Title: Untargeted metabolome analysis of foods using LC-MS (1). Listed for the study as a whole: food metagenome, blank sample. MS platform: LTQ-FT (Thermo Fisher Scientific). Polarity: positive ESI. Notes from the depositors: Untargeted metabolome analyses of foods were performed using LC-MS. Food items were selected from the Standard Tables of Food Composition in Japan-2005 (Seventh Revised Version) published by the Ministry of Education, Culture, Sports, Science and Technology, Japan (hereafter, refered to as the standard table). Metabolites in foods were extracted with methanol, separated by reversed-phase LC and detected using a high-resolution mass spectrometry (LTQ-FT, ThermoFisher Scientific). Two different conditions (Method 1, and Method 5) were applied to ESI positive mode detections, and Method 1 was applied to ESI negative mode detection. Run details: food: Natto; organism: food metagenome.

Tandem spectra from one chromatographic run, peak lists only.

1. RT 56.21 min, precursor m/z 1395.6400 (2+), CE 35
1801.3674,0.05;
1884.6627,0.06;
1891.6653,0.07;
1905.4493,0.02;
1907.4386,0.03;
1911.9384,0.38;
1922.0950,0.05;
1928.8434,0.03;
1931.9363,0.03;
1938.5614,0.48;
1946.2546,0.03;
1949.5852,0.06;
1956.3446,0.03;
1961.1779,0.02;
1964.0027,0.02;
1965.3962,0.02;
1967.9266,0.02;
1970.3446,0.14;
1976.9447,0.43;
1980.9423,0.11;
1982.8549,0.05;
1984.0262,0.08;
1987.6267,1.00;
1988.6395,0.09;
1989.4261,0.13;
1991.7946,0.65;
1994.9348,0.42;
1995.9955,0.21

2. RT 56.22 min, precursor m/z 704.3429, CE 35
229.0619,0.01;
245.0999,0.06;
246.1689,0.01;
263.1143,1.00;
264.2135,0.12;
267.1226,0.04;
295.0428,0.10;
296.1197,0.02;
397.1780,0.10;
398.2576,0.03;
410.2546,1.00;
411.2823,0.23;
415.2927,0.05;
425.4673,0.01;
442.1492,0.34;
443.2095,0.25;
453.2638,0.01;
511.2659,0.02;
539.2510,0.13;
540.2901,0.05;
573.2713,0.01;
658.4288,0.02;
665.4322,0.01;
686.3459,0.11;
687.4310,0.07

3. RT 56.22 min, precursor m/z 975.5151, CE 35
600.1429,0.04;
601.2136,0.05;
615.4217,0.07;
688.4257,0.05;
689.2013,0.05;
731.2723,0.22;
732.2307,0.13;
742.2648,0.04;
745.4932,0.07;
746.3130,0.06;
749.4860,0.04;
811.5801,0.04;
816.3743,0.05;
817.1948,0.09;
826.6281,0.06;
827.4761,0.08;
844.3607,0.73;
845.3993,1.00;
854.0327,0.04;
858.5675,0.03;
889.1187,0.04;
929.6031,0.05;
938.0308,0.08;
939.1641,0.05;
940.5118,0.04;
956.1003,0.05;
957.4875,0.07;
958.5622,0.05

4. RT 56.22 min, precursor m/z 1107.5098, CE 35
406.0869,0.17;
469.9695,0.19;
526.3737,0.16;
552.4780,0.35;
558.5455,0.12;
590.3556,0.10;
618.8534,0.41;
719.4393,0.25;
732.0692,0.31;
769.8858,0.44;
826.9951,1.00;
834.3308,0.31;
845.3942,0.12;
863.5923,0.15;
898.7856,0.14;
899.4980,0.22;
907.1821,0.18;
912.2968,0.15;
948.6442,0.26;
954.6044,0.31;
958.4711,0.70;
975.7032,0.39;
994.5513,0.19;
1062.8147,0.35;
1071.6204,0.30;
1079.4745,0.19;
1088.9578,0.25;
1089.6851,0.36

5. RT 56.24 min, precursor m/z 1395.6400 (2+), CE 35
1825.7258,0.03;
1850.7565,0.05;
1871.3772,0.04;
1892.1237,0.03;
1893.8097,0.21;
1896.8141,0.05;
1917.6615,1.00;
1928.6002,0.11;
1930.9542,0.04;
1942.8795,0.09;
1943.9045,0.11;
1945.5847,0.03;
1955.4182,0.31;
1958.3993,0.05;
1959.5248,0.03;
1961.9374,0.12;
1962.7062,0.05;
1963.7733,0.18;
1972.3065,0.05;
1974.9163,0.02;
1977.1897,0.03;
1978.2303,0.02;
1985.6952,0.15;
1988.0504,0.03;
1994.4127,0.03;
1995.0621,0.11;
1997.4377,0.03;
1999.5930,0.35

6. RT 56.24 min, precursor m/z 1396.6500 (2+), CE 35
698.4166,0.03;
1816.2610,0.04;
1830.7799,0.11;
1844.5077,0.03;
1854.9235,0.05;
1873.3445,0.04;
1880.1843,0.06;
1883.0876,0.16;
1910.2404,0.05;
1914.2662,0.19;
1930.9343,0.11;
1934.3298,0.04;
1941.1584,0.05;
1945.3010,0.06;
1955.5061,0.13;
1958.8370,0.24;
1961.0686,0.07;
1964.1473,0.04;
1969.6261,0.34;
1971.1926,0.12;
1972.7522,0.05;
1984.8601,0.11;
1986.4865,0.32;
1988.9172,0.24;
1989.8469,0.06;
1993.4884,1.00;
1994.7443,0.45;
1997.7151,0.05

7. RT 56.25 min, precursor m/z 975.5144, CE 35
600.1024,0.04;
601.1274,0.03;
615.2599,0.03;
623.2757,0.05;
659.2277,0.03;
689.1691,0.03;
703.0153,0.03;
728.5136,0.03;
731.5132,0.08;
732.2550,0.25;
738.4427,0.04;
742.4037,0.03;
745.2909,0.11;
746.4688,0.06;
768.9742,0.04;
800.4841,0.05;
811.5265,0.03;
816.6250,0.03;
817.4278,0.09;
820.3533,0.03;
827.5443,0.11;
832.2888,0.04;
844.4871,0.38;
845.3485,1.00;
850.9750,0.04;
863.1429,0.06;
957.8813,0.04;
958.5762,0.14

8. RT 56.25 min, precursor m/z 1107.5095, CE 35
515.4604,0.04;
559.8635,0.05;
588.3563,0.17;
601.6068,0.07;
605.1531,0.06;
656.4933,0.08;
673.5662,0.07;
675.2045,0.07;
689.5553,0.06;
736.4792,0.14;
749.8162,0.05;
806.2687,0.15;
818.5411,0.05;
826.5789,0.11;
899.5780,0.10;
903.5842,0.09;
908.6373,0.04;
930.2935,0.23;
948.6104,0.13;
958.3328,0.57;
976.3486,0.39;
977.9072,0.04;
1046.7996,0.05;
1058.9932,0.36;
1069.5582,0.14;
1079.6162,0.09;
1089.5310,1.00;
1090.7678,0.03

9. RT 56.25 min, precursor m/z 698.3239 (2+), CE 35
277.3120,0.04;
285.9943,0.03;
340.5142,0.04;
380.2245,0.03;
404.7031,0.03;
425.1129,0.06;
446.5417,0.04;
453.2387,0.42;
469.7117,0.04;
487.4347,0.03;
518.9114,0.03;
521.5017,0.04;
536.5312,0.07;
538.1514,0.11;
566.3688,1.00;
567.3253,0.03;
578.1774,0.08;
599.5764,0.04;
669.3011,0.03;
679.5867,0.15;
680.6530,0.12;
688.5065,0.06;
784.5845,0.05;
805.3547,0.10;
973.0918,0.08;
1091.6761,0.05;
1126.8856,0.06;
1141.3680,0.07

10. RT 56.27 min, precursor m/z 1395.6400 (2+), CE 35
1729.3466,0.04;
1840.1140,0.03;
1849.1410,0.22;
1877.8663,0.03;
1878.8029,0.12;
1908.6799,0.03;
1922.1564,0.04;
1927.9806,0.81;
1928.8651,0.15;
1944.1947,0.35;
1949.0275,0.12;
1953.9323,1.00;
1957.8098,0.03;
1967.9172,0.02;
1970.6188,0.02;
1971.9137,0.07;
1973.9894,0.05;
1975.1106,0.03;
1978.0315,0.05;
1979.3895,0.03;
1980.1827,0.08;
1982.0624,0.16;
1984.1117,0.04;
1985.5785,0.12;
1986.4545,0.02;
1989.8754,0.17;
1992.0702,0.70;
1993.9094,0.16

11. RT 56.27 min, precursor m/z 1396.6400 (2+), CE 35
1808.3412,0.04;
1820.1158,0.04;
1833.7687,0.04;
1870.1057,0.06;
1880.0310,0.33;
1888.4994,0.04;
1897.5183,0.13;
1917.4457,0.08;
1921.0886,0.22;
1934.1974,0.04;
1943.7814,1.00;
1944.7543,0.07;
1945.7756,0.05;
1952.7692,0.04;
1953.9061,0.08;
1956.1638,0.06;
1957.8759,0.18;
1960.1752,0.06;
1961.7159,0.35;
1968.1379,0.06;
1978.6034,0.33;
1980.1603,0.09;
1981.2125,0.09;
1985.3514,0.04;
1989.9447,0.05;
1990.6552,0.07;
1995.5691,0.43;
1997.8649,0.04

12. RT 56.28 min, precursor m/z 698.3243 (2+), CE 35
273.0716,0.04;
310.7656,0.03;
340.1629,0.08;
358.3278,0.05;
370.2843,0.03;
420.2865,0.03;
426.2260,0.04;
453.2549,0.28;
454.1069,0.04;
538.3239,0.10;
539.2744,0.05;
566.3032,1.00;
567.3113,0.48;
642.0651,0.06;
653.7398,0.06;
668.4863,0.06;
679.5414,0.14;
680.5035,0.11;
714.4479,0.05;
738.2695,0.06;
764.3698,0.04;
783.4462,0.02;
803.2955,0.07;
837.4261,0.03;
874.6747,0.02;
923.7684,0.04;
980.8489,0.04;
1027.2051,0.03

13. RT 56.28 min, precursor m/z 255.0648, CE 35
122.1091,0.01;
126.1109,0.02;
132.9755,0.03;
136.9865,0.52;
145.0267,0.09;
156.8837,0.05;
165.1087,0.03;
166.0892,0.02;
171.0788,0.05;
181.0650,0.05;
183.0616,0.03;
185.0965,0.05;
185.9491,0.02;
194.0183,0.01;
199.1150,1.00;
200.0324,0.07;
209.1035,0.06;
210.1539,0.04;
211.0573,0.08;
227.1502,0.61;
228.0453,0.03;
237.1077,0.31;
238.1588,0.06

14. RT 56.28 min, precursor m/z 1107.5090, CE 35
542.2616,0.02;
570.2605,0.06;
587.2313,0.06;
588.1390,0.08;
605.1547,0.08;
606.1829,0.02;
701.3658,0.07;
718.4833,0.02;
719.3533,0.09;
735.7766,0.03;
736.4425,0.09;
818.4277,0.03;
904.4597,0.02;
913.4088,0.03;
930.2244,0.07;
931.1664,0.05;
932.2917,0.12;
948.2570,0.06;
949.4729,0.03;
958.2990,1.00;
959.4081,0.28;
976.1847,0.46;
977.3651,0.11;
1071.5017,0.03;
1080.4257,0.02;
1089.4211,0.95;
1090.4252,0.45;
1091.4307,0.02

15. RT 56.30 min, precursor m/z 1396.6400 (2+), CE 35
1817.7771,0.04;
1864.8964,0.06;
1876.0389,0.10;
1881.4366,0.28;
1886.0636,0.04;
1889.2294,0.04;
1905.1730,0.14;
1910.1570,0.06;
1917.1515,0.08;
1923.9197,0.30;
1931.0519,0.07;
1941.1681,0.08;
1943.2981,0.03;
1954.9137,0.04;
1960.1864,0.28;
1961.7190,0.26;
1962.8927,0.04;
1963.9735,0.30;
1974.7452,0.06;
1976.0427,0.06;
1977.5111,0.28;
1984.0944,0.05;
1985.1868,0.07;
1989.9934,0.25;
1993.1332,0.05;
1994.1897,1.00;
1997.7906,0.04;
1998.8256,0.06

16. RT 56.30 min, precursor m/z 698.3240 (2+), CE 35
263.0887,0.33;
282.9506,0.30;
323.2811,0.11;
334.2382,0.12;
356.2805,0.13;
358.1570,0.33;
369.6529,0.14;
399.1897,0.37;
435.4560,0.12;
451.0485,0.40;
458.7423,0.21;
479.2003,0.24;
518.7085,0.43;
539.6924,0.15;
541.5623,0.30;
566.3554,1.00;
567.6890,0.15;
584.4088,0.15;
612.6484,0.10;
633.6456,0.22;
644.7940,0.27;
666.3073,0.22;
670.3906,0.55;
677.7181,0.41;
679.6188,0.89;
680.6985,0.67;
865.9772,0.87;
932.0085,0.36

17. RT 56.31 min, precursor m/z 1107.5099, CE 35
588.2134,0.14;
656.2874,0.07;
705.3278,0.08;
720.2308,0.08;
725.6075,0.05;
736.1036,0.09;
737.3182,0.12;
809.7191,0.06;
879.3365,0.09;
904.6302,0.07;
932.3274,0.07;
937.1115,0.10;
948.2565,0.05;
949.4003,0.14;
958.3108,1.00;
959.3120,0.96;
967.3138,0.05;
976.2295,0.39;
977.1941,0.19;
995.5588,0.06;
996.3315,0.07;
1020.1342,0.10;
1037.6482,0.08;
1064.4867,0.07;
1071.5156,0.06;
1080.5121,0.05;
1089.6205,0.69;
1090.5540,0.74

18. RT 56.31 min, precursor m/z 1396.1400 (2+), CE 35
1836.6869,0.07;
1854.6168,0.25;
1865.5344,0.10;
1874.5895,0.07;
1914.4377,0.55;
1935.9495,0.13;
1937.9211,0.23;
1941.9363,0.05;
1943.8109,0.12;
1945.7064,0.08;
1951.6687,0.13;
1955.4631,0.12;
1957.4650,0.17;
1959.2908,0.54;
1963.6077,0.13;
1964.3927,0.08;
1965.7332,0.07;
1969.8744,0.21;
1974.5641,0.75;
1975.9879,0.07;
1977.4008,0.06;
1979.4568,0.22;
1986.7473,0.30;
1989.4294,1.00;
1990.9539,0.08;
1995.7667,0.04;
1996.6002,0.41;
1999.8049,0.78

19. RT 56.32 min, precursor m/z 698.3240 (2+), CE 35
354.1448,0.05;
393.2100,0.04;
404.0885,0.05;
453.1500,0.09;
454.2035,0.15;
458.5168,0.03;
466.2516,0.05;
467.4545,0.04;
481.8249,0.06;
517.2807,0.03;
537.3762,0.11;
539.5234,0.03;
554.5547,0.05;
556.5624,0.08;
566.2911,0.06;
567.3506,0.56;
568.3931,0.07;
571.4893,0.09;
582.5664,1.00;
633.2531,0.06;
646.6873,0.06;
661.4897,0.04;
673.4783,0.16;
680.3759,0.18;
744.5692,0.05;
769.3144,0.12;
888.6400,0.05;
1097.8839,0.03

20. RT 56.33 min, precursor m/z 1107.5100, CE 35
342.9185,0.07;
456.4980,0.06;
587.4650,0.06;
588.1410,0.06;
589.6423,0.17;
715.2078,0.06;
720.3550,0.05;
773.4050,0.11;
807.3376,0.07;
829.6801,0.06;
844.2340,0.17;
885.7941,0.14;
900.3358,0.18;
905.1753,0.13;
914.3514,0.07;
930.0082,0.06;
931.5485,0.07;
933.3674,0.07;
958.7365,0.17;
959.4567,0.75;
973.7950,0.07;
976.8138,0.21;
977.5909,0.27;
1061.5481,0.12;
1062.6360,0.06;
1080.4519,0.13;
1090.4160,1.00;
1091.4470,0.15

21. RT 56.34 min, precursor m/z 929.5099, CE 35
302.9074,0.25;
408.3693,0.19;
594.2053,0.47;
603.5889,0.71;
651.5486,0.22;
666.3997,1.00;
738.1796,0.16;
779.5999,0.46;
810.5019,0.25;
813.7996,0.26;
816.4963,0.75;
850.4466,0.20;
865.2361,0.30;
882.4216,0.44;
897.4139,0.20;
911.6685,0.20

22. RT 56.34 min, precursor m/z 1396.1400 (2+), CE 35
1854.0939,0.14;
1888.5226,0.08;
1896.4850,0.10;
1904.0558,0.13;
1914.4166,0.13;
1924.5374,0.24;
1927.6379,0.19;
1931.8992,0.22;
1941.1760,0.22;
1943.0334,0.68;
1945.4407,0.47;
1952.7560,0.30;
1959.0917,0.12;
1960.8607,0.40;
1961.7748,0.19;
1966.8445,0.10;
1971.7606,0.08;
1973.4918,0.06;
1974.3806,0.24;
1976.6007,0.16;
1979.8132,0.16;
1982.6249,0.10;
1986.7096,1.00;
1987.6534,0.06;
1990.1414,0.12;
1991.8273,0.25;
1994.7289,0.14;
1996.5914,0.32

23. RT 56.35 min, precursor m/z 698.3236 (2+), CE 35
199.1324,0.04;
358.2440,0.04;
359.3750,0.08;
437.0089,0.03;
454.4672,0.13;
472.3521,0.03;
479.1725,0.04;
535.2433,0.03;
549.3445,0.08;
556.4659,0.08;
566.5291,0.20;
567.4354,0.13;
582.5754,1.00;
584.3441,0.06;
586.3444,0.04;
603.4427,0.06;
615.4164,0.11;
628.4517,0.04;
632.9979,0.05;
650.1398,0.04;
680.3705,0.12;
681.0778,0.14;
861.4540,0.06;
864.7049,0.05;
873.6810,0.05;
944.1065,0.04;
985.0670,0.04;
1053.5044,0.03

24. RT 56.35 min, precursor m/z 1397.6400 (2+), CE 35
1776.6713,0.05;
1785.7112,0.02;
1819.0980,0.02;
1852.8015,0.05;
1860.4885,0.04;
1887.2850,0.06;
1895.0834,0.03;
1910.4324,0.02;
1915.7460,0.03;
1916.8800,0.13;
1920.0929,0.17;
1922.5090,0.14;
1938.5199,0.04;
1942.3077,0.02;
1944.5090,0.04;
1949.3080,0.03;
1964.8253,0.62;
1977.8810,0.04;
1980.1171,0.05;
1987.2035,0.08;
1988.0934,0.28;
1989.6361,0.64;
1991.5858,0.10;
1992.1892,0.02;
1994.3517,0.38;
1995.6215,1.00;
1998.4098,0.03;
1999.1688,0.04

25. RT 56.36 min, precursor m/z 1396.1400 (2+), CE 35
1806.9877,0.09;
1815.1866,0.03;
1858.7869,0.04;
1872.5507,0.03;
1873.5740,0.03;
1888.0295,0.19;
1894.7982,0.12;
1917.3352,0.36;
1918.9401,0.05;
1928.4719,0.03;
1929.9275,0.03;
1948.9001,0.14;
1949.6410,0.05;
1950.3414,0.58;
1956.0358,0.02;
1962.5758,0.86;
1964.8302,0.08;
1965.9231,0.23;
1967.6082,0.12;
1969.7614,1.00;
1970.9963,0.25;
1974.0686,0.05;
1978.1473,0.08;
1980.4631,0.29;
1984.4612,0.37;
1985.0808,0.03;
1986.3817,0.03;
1989.9860,0.88

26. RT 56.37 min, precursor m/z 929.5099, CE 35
428.3087,0.71;
526.8073,0.45;
534.1649,0.16;
567.4321,0.40;
649.4086,0.20;
685.3136,1.00;
713.6660,0.62;
739.4310,0.95;
764.5345,0.27;
812.7013,0.18

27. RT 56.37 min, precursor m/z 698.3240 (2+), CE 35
370.3014,0.08;
454.4166,0.07;
492.3895,0.04;
494.9188,0.06;
521.5274,0.04;
537.0237,0.04;
539.1914,0.05;
540.6611,0.05;
550.2072,0.05;
554.2547,0.05;
556.5456,0.06;
566.2422,0.07;
567.3326,0.27;
582.5206,1.00;
583.7760,0.04;
598.4763,0.06;
633.1878,0.05;
654.5175,0.05;
671.1793,0.04;
680.3970,0.05;
681.3239,0.05;
682.5536,0.08;
687.1601,0.04;
715.2677,0.05;
750.2015,0.06;
835.3641,0.06;
1053.6750,0.05;
1390.1227,0.06

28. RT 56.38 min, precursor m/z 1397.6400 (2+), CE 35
1331.4237,0.05;
1687.0476,0.07;
1829.4874,0.10;
1855.6840,0.13;
1863.8536,0.07;
1880.9696,0.06;
1893.1656,0.06;
1896.3904,0.10;
1899.3834,0.08;
1917.9642,0.06;
1923.3948,0.07;
1927.0873,0.07;
1941.9503,0.06;
1949.5936,0.88;
1956.1647,0.07;
1958.9115,0.15;
1964.3030,1.00;
1969.1161,0.13;
1974.8768,0.54;
1975.7909,0.68;
1982.2570,0.62;
1983.8822,0.10;
1984.7092,0.11;
1985.3235,0.29;
1991.3510,0.08;
1995.6307,0.27;
1996.6228,0.07;
1999.7771,0.18

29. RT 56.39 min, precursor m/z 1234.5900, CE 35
400.1420,0.45;
494.6754,0.24;
628.9954,1.00;
693.6108,0.84;
715.2726,0.75;
939.8632,0.60;
940.6846,0.41;
972.6721,0.64;
1072.8660,0.67;
1187.5056,0.44

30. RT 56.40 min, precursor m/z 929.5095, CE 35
280.9146,0.08;
405.1843,0.12;
423.3026,0.86;
441.3082,0.29;
463.1765,0.07;
555.0748,0.21;
555.8723,0.07;
568.1279,0.06;
580.1544,0.07;
581.4194,1.00;
588.2192,0.14;
599.4380,0.54;
638.2502,0.07;
670.6111,0.11;
685.6903,0.07;
693.9124,0.08;
713.4129,0.09;
721.4867,0.09;
731.0715,0.12;
737.5185,0.11;
770.1962,0.24;
782.7645,0.12;
798.5080,0.22;
824.4612,0.12;
860.2452,0.08;
864.4614,0.07;
887.0850,0.20;
911.4695,0.13

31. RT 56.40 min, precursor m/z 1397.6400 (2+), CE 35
1477.2397,0.08;
1781.3302,0.09;
1865.8510,1.00;
1876.3199,0.14;
1888.2086,0.10;
1890.8031,0.36;
1896.2933,0.11;
1900.3103,0.17;
1904.6942,0.09;
1910.2653,0.14;
1911.7175,0.74;
1924.0784,0.16;
1925.8085,0.44;
1930.9802,0.12;
1935.4929,0.43;
1937.1027,0.13;
1942.9657,0.27;
1946.8329,0.08;
1953.5082,0.10;
1954.6985,0.09;
1962.1000,0.20;
1975.2351,0.47;
1980.4996,0.12;
1982.1730,0.09;
1986.2142,0.10;
1994.7313,0.37;
1997.2330,0.10;
1998.4965,0.13

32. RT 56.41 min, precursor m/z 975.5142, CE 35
459.4091,0.09;
601.2731,0.11;
631.1016,0.09;
703.9890,0.13;
713.3145,0.25;
732.3646,0.11;
733.4848,0.29;
747.0485,0.08;
759.1271,0.10;
805.7364,0.16;
809.7432,0.11;
811.3571,0.13;
812.7457,0.08;
815.7748,0.11;
817.3315,0.10;
818.3098,0.12;
828.5648,0.10;
844.5521,0.17;
845.4020,0.62;
846.3749,1.00;
860.7490,0.15;
863.7518,0.09;
903.1918,0.11;
905.8332,0.14;
912.3036,0.16;
930.3141,0.16;
949.4346,0.24;
958.9734,0.56

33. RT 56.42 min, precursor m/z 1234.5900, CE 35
765.0408,0.12;
778.3373,0.15;
815.3480,0.29;
1003.6694,0.22;
1085.9138,0.75;
1089.1331,0.41;
1103.8273,0.26;
1118.6097,0.94;
1167.9818,1.00;
1192.5896,0.95

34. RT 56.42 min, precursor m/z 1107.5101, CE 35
533.6393,0.07;
570.3801,0.10;
587.4048,0.08;
588.4863,0.13;
589.3611,0.10;
718.4554,0.15;
719.3242,0.09;
736.5704,0.07;
737.3935,0.11;
819.6482,0.07;
844.0853,0.12;
847.7985,0.07;
931.3666,0.14;
932.2567,0.34;
933.3242,0.10;
934.5332,0.20;
949.5863,0.21;
950.5596,0.14;
959.2960,0.80;
960.3042,0.46;
977.4562,0.45;
978.6079,0.24;
1002.9060,0.09;
1014.0916,0.18;
1042.9033,0.21;
1090.3444,0.70;
1091.2004,1.00;
1091.8250,0.50

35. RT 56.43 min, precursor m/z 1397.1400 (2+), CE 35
1827.9841,0.15;
1829.9476,0.06;
1845.9291,0.03;
1850.3684,0.38;
1855.5916,0.13;
1882.5580,0.06;
1899.3236,0.07;
1902.7001,0.04;
1905.3920,0.04;
1906.5328,0.07;
1908.1296,0.04;
1910.7413,0.03;
1920.4231,0.10;
1928.8782,0.46;
1932.1539,0.04;
1933.4811,0.07;
1934.7203,0.66;
1938.3240,1.00;
1939.9871,0.06;
1950.8004,0.03;
1953.8964,0.10;
1954.9343,0.16;
1964.3406,0.09;
1982.5023,0.54;
1986.5905,0.05;
1988.9128,0.04;
1995.2268,0.04;
1997.4089,0.04

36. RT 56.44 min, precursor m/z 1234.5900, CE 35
750.7821,0.49;
1022.8750,0.29;
1087.5967,0.29;
1196.2805,0.33;
1205.7651,0.19;
1218.5856,1.00

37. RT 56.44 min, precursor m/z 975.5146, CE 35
422.4818,0.25;
439.3367,0.25;
440.4725,0.19;
457.5024,0.19;
458.2845,0.57;
475.6836,0.16;
580.4304,0.20;
614.9011,0.32;
615.6095,0.17;
616.3634,1.00;
632.9523,0.27;
634.0914,0.74;
713.6115,0.24;
732.2844,0.26;
733.3083,0.38;
812.3240,0.18;
814.4109,0.39;
844.6495,0.27;
845.4002,0.79;
846.3609,0.71;
860.5959,0.23;
861.3898,0.21;
910.0903,0.16;
939.8193,0.20;
941.4726,0.21;
952.1990,0.25;
958.7565,0.19;
959.4834,0.69

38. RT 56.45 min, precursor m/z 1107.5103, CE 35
571.3555,0.07;
588.4185,0.06;
605.1326,0.06;
697.5189,0.06;
720.0328,0.05;
819.1847,0.07;
843.3522,0.07;
880.5739,0.05;
889.4548,0.06;
896.3995,0.06;
898.4548,0.05;
908.4087,0.07;
914.1411,0.07;
932.3937,0.06;
933.3003,0.15;
958.3844,0.18;
959.4086,1.00;
960.4833,0.35;
962.3772,0.06;
976.0887,0.06;
977.2461,0.15;
978.3729,0.06;
986.7346,0.05;
1065.7856,0.11;
1077.6830,0.07;
1080.4342,0.17;
1090.4586,0.79;
1091.4226,0.23

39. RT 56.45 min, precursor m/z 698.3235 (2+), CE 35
384.3240,0.12;
454.2838,0.14;
494.2847,0.09;
533.0016,0.20;
534.1389,0.13;
545.4519,0.09;
567.3342,1.00;
568.6703,0.16;
581.3442,0.31;
582.6120,0.85;
652.9993,0.09;
667.0419,0.14;
671.5992,0.11;
680.6257,0.42;
681.3204,0.14;
683.8377,0.12;
690.6147,0.27;
724.6415,0.11;
731.1686,0.12;
732.0382,0.19;
776.3647,0.32;
817.1228,0.12;
834.7455,0.11;
864.3449,0.26;
917.5466,0.11;
1028.7700,0.11;
1208.3605,0.09;
1274.3265,0.12

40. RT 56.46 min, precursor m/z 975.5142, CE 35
326.0257,0.17;
428.9061,0.51;
473.2438,0.22;
587.0448,0.15;
614.9937,0.34;
617.2389,0.31;
660.4977,0.21;
661.6706,0.32;
696.5486,0.18;
710.5667,0.25;
713.3057,0.70;
714.4518,0.12;
728.2874,0.12;
731.4011,0.15;
732.3612,0.52;
747.3386,0.32;
749.3831,0.22;
817.0258,0.79;
818.0532,0.23;
845.1845,0.25;
846.4369,1.00;
860.4822,0.13;
895.1788,0.65;
929.9931,0.14;
933.1260,0.16;
949.5616,0.13;
959.1243,0.57;
960.5036,0.15

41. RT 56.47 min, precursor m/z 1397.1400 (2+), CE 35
1777.4700,0.03;
1867.0499,0.03;
1885.6370,0.06;
1890.8500,0.11;
1891.9713,0.07;
1913.1819,0.07;
1917.9193,0.04;
1921.9071,0.06;
1924.1863,0.04;
1938.8544,0.05;
1945.1598,0.15;
1948.4769,0.19;
1953.1893,0.03;
1955.1272,0.18;
1957.0159,0.06;
1964.8860,0.03;
1966.7186,0.11;
1969.4799,0.05;
1973.2493,0.14;
1976.4969,1.00;
1977.4430,0.10;
1982.4349,0.03;
1984.1256,0.33;
1990.7659,0.26;
1991.5686,0.03;
1994.2491,0.15;
1995.2518,0.04;
1996.0792,0.12

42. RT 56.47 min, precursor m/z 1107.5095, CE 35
402.3154,0.09;
570.2965,0.10;
589.1172,0.14;
689.7963,0.09;
701.5231,0.22;
715.6768,0.08;
819.5424,0.12;
826.1986,0.08;
846.4202,0.12;
847.7959,0.17;
853.4618,0.07;
854.4973,0.07;
889.2129,0.11;
914.5552,0.07;
931.3312,0.09;
949.6493,0.27;
950.2567,0.12;
958.5872,0.31;
959.3735,0.80;
960.4171,0.35;
977.3542,0.45;
978.6090,0.09;
1034.1841,0.18;
1037.1830,0.10;
1080.1780,0.09;
1081.4286,0.15;
1090.3940,0.73;
1091.5778,1.00

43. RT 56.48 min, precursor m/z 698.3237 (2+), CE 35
244.3259,0.05;
320.0643,0.10;
353.1843,0.05;
368.2483,0.05;
389.3057,0.05;
421.4056,0.06;
426.4686,0.12;
437.3428,0.10;
451.0519,0.20;
470.0746,0.05;
484.5894,0.09;
494.1860,0.09;
533.0010,0.22;
567.3435,0.11;
581.4164,0.08;
582.5349,1.00;
585.4908,0.21;
586.6175,0.05;
611.2879,0.06;
653.8080,0.07;
670.9079,0.05;
680.7817,0.33;
681.5583,0.11;
816.0986,0.09;
817.7675,0.10;
904.6249,0.14;
932.9572,0.09;
1250.4171,0.10

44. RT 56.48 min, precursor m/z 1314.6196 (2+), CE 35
1782.6469,0.03;
1785.6473,0.03;
1887.8529,0.03;
1898.5409,0.08;
1904.8571,0.05;
1909.7428,0.04;
1911.0272,0.46;
1913.3798,0.03;
1935.3776,0.19;
1938.2278,0.04;
1939.9633,0.08;
1947.5905,0.03;
1948.8041,0.04;
1953.4447,0.02;
1956.1511,0.03;
1957.3353,0.51;
1961.1115,0.03;
1967.4080,0.13;
1968.5028,0.09;
1974.2035,0.20;
1978.1771,0.06;
1983.1417,0.04;
1989.8510,0.17;
1990.4680,0.05;
1994.0153,0.05;
1994.6239,0.08;
1995.2611,0.07;
1996.2042,1.00

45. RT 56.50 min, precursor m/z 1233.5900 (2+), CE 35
1795.4037,0.05;
1835.1547,0.07;
1836.1552,0.08;
1871.9578,0.05;
1875.0973,0.05;
1886.2550,0.07;
1892.2706,0.08;
1901.7468,0.29;
1909.6833,0.11;
1921.1907,0.19;
1933.2731,0.08;
1938.2357,0.17;
1945.0995,0.16;
1947.5681,0.05;
1948.8406,1.00;
1959.3743,0.14;
1963.2283,0.05;
1965.5446,0.11;
1968.2123,0.12;
1971.2693,0.19;
1975.9178,0.11;
1976.5906,0.04;
1983.5375,0.05;
1984.5092,0.04;
1986.2366,0.04;
1990.0061,0.19;
1994.6744,0.06;
1996.7141,0.08

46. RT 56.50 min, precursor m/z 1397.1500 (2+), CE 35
1763.1627,0.27;
1774.0540,0.17;
1803.3805,0.28;
1875.4631,0.26;
1880.4650,0.11;
1891.6796,0.45;
1916.9047,0.09;
1918.2488,0.18;
1921.7332,0.95;
1949.4485,0.41;
1950.3630,0.10;
1954.6793,0.33;
1956.0573,0.08;
1959.6444,0.15;
1964.7898,0.57;
1966.2302,0.31;
1967.6927,0.62;
1969.6312,0.43;
1970.3542,0.08;
1972.4105,0.27;
1974.4923,0.12;
1983.6859,1.00;
1984.5587,0.26;
1989.6829,0.66;
1991.4281,0.07;
1992.8370,0.18;
1995.5886,0.08;
1999.1649,0.23

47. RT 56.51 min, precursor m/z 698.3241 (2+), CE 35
306.0586,0.12;
326.3273,0.17;
467.5517,0.14;
513.4634,0.11;
528.4322,0.27;
537.3434,0.35;
540.3443,0.16;
541.4478,0.19;
558.4807,0.12;
565.4029,0.14;
566.2957,0.17;
567.3901,0.10;
568.4553,0.35;
575.4563,0.15;
582.5336,1.00;
586.2408,0.48;
600.2658,0.13;
608.6592,0.09;
611.1965,0.10;
622.4758,0.41;
653.1378,0.34;
654.5356,0.34;
663.0524,0.15;
667.8422,0.10;
671.4359,0.19;
681.5352,0.43;
826.2604,0.12;
831.7816,0.22

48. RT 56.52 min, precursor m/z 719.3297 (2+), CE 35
393.2584,0.03;
439.2339,0.06;
440.3277,0.08;
453.0124,0.03;
454.2625,0.08;
473.4691,0.09;
474.2271,0.26;
475.3171,0.04;
487.4444,0.05;
488.3314,0.08;
525.4554,0.06;
542.2969,0.04;
552.3864,0.06;
553.4703,0.23;
554.4010,0.03;
558.6297,0.04;
559.5654,0.14;
586.4863,0.28;
587.3235,1.00;
588.3826,0.20;
601.2832,0.15;
621.9500,0.04;
681.3165,0.03;
700.4710,0.23;
701.5485,0.09;
742.8812,0.03;
849.4352,0.04;
921.6687,0.04

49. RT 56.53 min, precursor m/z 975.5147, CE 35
399.0559,0.08;
439.3046,0.21;
457.2559,0.28;
562.2745,0.05;
583.5035,0.07;
600.4756,0.08;
614.5977,0.06;
615.3475,0.20;
631.8522,0.09;
634.3577,0.04;
658.2238,0.06;
688.0263,0.07;
731.5222,0.13;
745.2078,0.09;
748.3989,0.07;
799.3800,0.09;
811.8864,0.05;
812.8075,0.04;
816.0707,0.16;
824.6177,0.12;
826.5976,0.14;
827.4294,0.06;
843.9417,0.36;
844.5530,1.00;
857.8232,0.09;
860.6373,0.11;
918.9937,0.07;
957.6743,0.16

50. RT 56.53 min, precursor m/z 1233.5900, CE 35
439.2953,0.11;
586.5911,0.14;
665.0532,0.40;
730.2509,0.37;
774.7681,0.58;
798.4481,0.25;
802.7805,0.19;
899.3809,0.16;
954.3662,0.10;
955.7267,0.26;
962.8351,0.36;
968.4802,0.20;
971.9041,0.13;
1010.7415,0.10;
1028.7410,0.35;
1086.4303,0.12;
1099.6248,0.09;
1101.5112,0.16;
1103.8315,0.11;
1172.8351,0.67;
1201.1969,0.18;
1202.6248,1.00

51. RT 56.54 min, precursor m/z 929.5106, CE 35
358.2298,0.26;
424.4547,0.26;
438.2778,0.38;
447.3008,0.13;
483.2651,0.24;
515.3391,0.42;
540.6183,0.36;
611.5349,0.25;
643.5483,0.23;
703.4688,0.35;
705.5286,0.12;
717.7933,0.35;
742.1808,0.35;
754.6912,0.67;
798.7264,0.25;
808.1252,0.14;
814.0734,0.23;
817.4886,0.74;
819.1017,0.35;
821.5099,0.41;
844.9716,0.28;
868.4617,0.71;
869.3161,0.20;
912.4855,1.00
